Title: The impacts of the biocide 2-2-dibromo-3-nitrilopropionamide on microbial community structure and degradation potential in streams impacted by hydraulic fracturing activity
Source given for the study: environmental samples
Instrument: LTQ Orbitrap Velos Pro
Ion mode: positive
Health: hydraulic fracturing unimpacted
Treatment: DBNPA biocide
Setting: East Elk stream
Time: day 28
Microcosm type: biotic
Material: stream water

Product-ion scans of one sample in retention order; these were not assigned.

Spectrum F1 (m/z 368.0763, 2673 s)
mz = [351.0694,350.0661,337.2122,359.2143]
RelativeIntensity = [999,710,464,102]

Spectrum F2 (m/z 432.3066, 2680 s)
mz = [414.0800,387.0907,320.9191,322.9162,310.7587,386.0874,411.3706,423.3513,120.0237,210.9505,398.3257,321.9227,318.9224,210.1497,311.2605,208.9537,374.2911,158.8221,272.2809,112.0498,400.8835,255.9744]
RelativeIntensity = [999,899,817,425,217,175,170,158,155,145,139,112,95,92,86,83,77,64,61,58,58,55]

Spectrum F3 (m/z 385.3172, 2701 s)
mz = [368.0766,334.7277,335.2291,234.1775,367.0916,350.0666,120.0238,353.2066,175.0026,314.7119,375.7968,357.0587]
RelativeIntensity = [999,501,166,140,89,88,69,50,48,46,45,45]

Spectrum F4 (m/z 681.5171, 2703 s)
mz = [681.5191,662.5061,663.5092,436.3376,435.3342,453.3644,336.2291,337.2324,644.4957,563.4008,209.1655,454.3476,553.4529,326.2811,452.3607,327.2846,437.3207]
RelativeIntensity = [999,868,356,258,130,89,86,81,73,62,61,49,49,47,46,41,36]

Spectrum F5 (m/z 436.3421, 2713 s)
mz = [336.2282,226.1915,337.2313,417.3224,210.1489,209.1649,337.2138,418.3254,227.1948,335.2442,210.1682,309.2539,228.1595]
RelativeIntensity = [999,464,400,289,258,233,214,155,120,59,58,55,46]

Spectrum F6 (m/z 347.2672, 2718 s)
mz = [283.7357,338.2616,284.2375,338.7636,210.1490,337.2122,227.1756,267.8664,224.1644,338.7346]
RelativeIntensity = [999,556,179,109,105,89,80,57,49,44]

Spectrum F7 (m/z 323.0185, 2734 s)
mz = [304.0241,295.0238,323.0187,251.0340,305.0276]
RelativeIntensity = [999,359,327,263,240]

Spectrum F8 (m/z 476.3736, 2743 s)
mz = [384.0502,459.0988,405.0869,450.0603,431.0887,368.0775,449.0771,458.1343,465.8262,408.0510,472.9138,396.9611,146.0973,162.0063,145.0051,271.8328,207.7744,178.8400,469.2265,347.4013,441.3787,184.7991]
RelativeIntensity = [999,481,229,201,178,170,159,157,98,85,69,67,64,63,55,54,52,51,51,50,46,45]

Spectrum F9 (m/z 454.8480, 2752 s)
mz = [445.3413,444.8399,436.3364,390.3135,390.8150,340.7608,210.1490,337.2125,338.2158,341.2623,209.1649,211.1523,381.3079,277.2294,337.2293,210.1682,227.1755,389.8108,381.8098,340.2581,336.2281,331.7559]
RelativeIntensity = [999,957,570,524,396,233,201,167,120,114,108,98,91,89,88,82,74,67,67,64,60,57]

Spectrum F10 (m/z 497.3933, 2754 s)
mz = [487.8755,469.0378,479.1140,488.3768,451.0289,469.3393,488.8784,487.3751,461.1018,478.9865,487.8338,337.2121,468.8290,424.3423,232.2704,482.0378,273.2807,324.0702,277.8817,342.2035,396.3701,364.2062]
RelativeIntensity = [999,400,334,300,92,89,82,81,80,67,63,62,56,52,46,45,45,45,45,45,44,44]

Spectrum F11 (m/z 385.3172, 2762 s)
mz = [368.0765,334.7277,367.0921,335.2291,234.1774,357.0588,175.0026,357.0875,350.0667,313.0968]
RelativeIntensity = [999,358,128,118,79,75,64,62,52,41]

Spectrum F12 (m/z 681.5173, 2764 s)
mz = [662.5056,681.5186,663.5087,436.3374,435.3340,453.3640,336.2288,337.2322,644.4954,563.4004,209.1653,553.4525,452.3605,454.3472,326.2809]
RelativeIntensity = [999,782,298,237,121,82,78,75,70,62,54,50,43,41,40]

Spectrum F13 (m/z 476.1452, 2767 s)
mz = [384.0502,467.3417,431.0874,450.0606,368.0763,403.8098,449.0771,405.0876,465.3232,466.8152,337.2137,458.3366,408.0490,452.8372,296.7315]
RelativeIntensity = [999,603,241,140,135,122,121,109,70,66,61,59,55,52,42]

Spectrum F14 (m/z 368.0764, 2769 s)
mz = [351.0693,350.0659,337.2122]
RelativeIntensity = [999,470,414]

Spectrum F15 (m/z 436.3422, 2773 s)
mz = [336.2282,337.2315,226.1915,417.3223,210.1489,209.1649,337.2143,418.3255,227.1949,210.1685,211.1523,335.2446,228.1593]
RelativeIntensity = [999,547,520,285,274,260,237,218,128,88,55,53,52]

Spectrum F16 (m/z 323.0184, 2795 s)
mz = [304.0241,295.0237,305.0275,323.0186,251.0339]
RelativeIntensity = [999,290,288,228,219]

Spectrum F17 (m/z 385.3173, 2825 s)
mz = [368.0765,334.7276,367.0921,335.2295,234.1776,175.0028,353.9701,350.0669,357.0579]
RelativeIntensity = [999,240,108,81,76,58,52,50,47]

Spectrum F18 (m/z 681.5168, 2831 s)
mz = [662.5055,681.5187,663.5089,436.3373,435.3339,337.2320,453.3641,336.2287,644.4953,563.4002,209.1653,326.2808]
RelativeIntensity = [999,344,257,211,107,69,66,63,59,50,47,42]

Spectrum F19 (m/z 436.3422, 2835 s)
mz = [336.2282,226.1915,337.2314,417.3224,210.1489,209.1649,418.3257,227.1948,228.1593,309.2535,335.2441,210.1681]
RelativeIntensity = [999,480,469,288,238,236,209,130,54,51,47,45]

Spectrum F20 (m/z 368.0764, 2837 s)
mz = [351.0694,350.0661,337.2122]
RelativeIntensity = [999,475,391]

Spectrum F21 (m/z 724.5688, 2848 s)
mz = [524.1183,523.1153,506.1079,505.1035,706.2010,706.4482,616.1680,541.6580,446.8240,379.7800]
RelativeIntensity = [999,419,307,147,92,76,57,41,41,41]

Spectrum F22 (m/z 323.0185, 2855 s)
mz = [304.0241,295.0238,323.0188,251.0340,305.0276]
RelativeIntensity = [999,367,340,263,226]

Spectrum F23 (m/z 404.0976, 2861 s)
mz = [394.7864,371.2442,386.0664,120.0237,395.2915,372.2467,340.2787,359.0590,336.2273,331.2545,387.1093,395.2754,385.0830,291.2061,348.3649,121.0367,141.0978,389.7349,185.0315,197.9425,367.7945,217.1155]
RelativeIntensity = [999,422,345,226,210,171,144,125,122,117,112,96,89,68,57,53,53,52,52,51,50,49]

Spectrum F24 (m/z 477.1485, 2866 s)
mz = [384.0502,459.0984,450.0611,449.0778,368.0759,405.0880,385.0539,432.0892,460.0832,333.8827,377.0945,120.0240,207.2106,452.0367,438.2022,396.9007,227.9253,203.0233]
RelativeIntensity = [999,186,171,158,150,144,126,121,77,61,56,50,50,49,45,44,42,40]

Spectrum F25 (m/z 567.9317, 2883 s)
mz = [558.4260,454.3474,453.3443,557.9245,455.3503,436.3370,435.3336,558.9272,437.3398]
RelativeIntensity = [999,929,899,397,294,230,224,85,83]

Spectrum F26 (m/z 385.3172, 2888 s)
mz = [368.0765,334.7278,120.0236,367.0907,335.2302,175.0024,350.0666]
RelativeIntensity = [999,138,89,77,67,52,43]

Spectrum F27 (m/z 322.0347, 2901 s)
mz = [304.0241,303.0401,304.0434,295.0237,251.0339]
RelativeIntensity = [999,520,134,47,43]

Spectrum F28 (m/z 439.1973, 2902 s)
mz = [412.0931,413.0770,422.1135,395.0665,395.1419,202.0499,423.1170,394.0826,366.0877,378.1169,265.0604]
RelativeIntensity = [999,979,738,265,227,222,182,128,79,64,61]

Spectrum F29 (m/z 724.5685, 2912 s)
mz = [524.1175,616.1725,523.1130,506.1060,505.1020,224.8482,400.1815,310.9944,225.8295,359.0656,646.2747,520.3010,445.7855]
RelativeIntensity = [999,477,422,384,131,57,55,55,53,53,53,53,50]

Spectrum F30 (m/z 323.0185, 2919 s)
mz = [304.0241,305.0275,295.0237,251.0339,323.0186]
RelativeIntensity = [999,269,231,178,175]
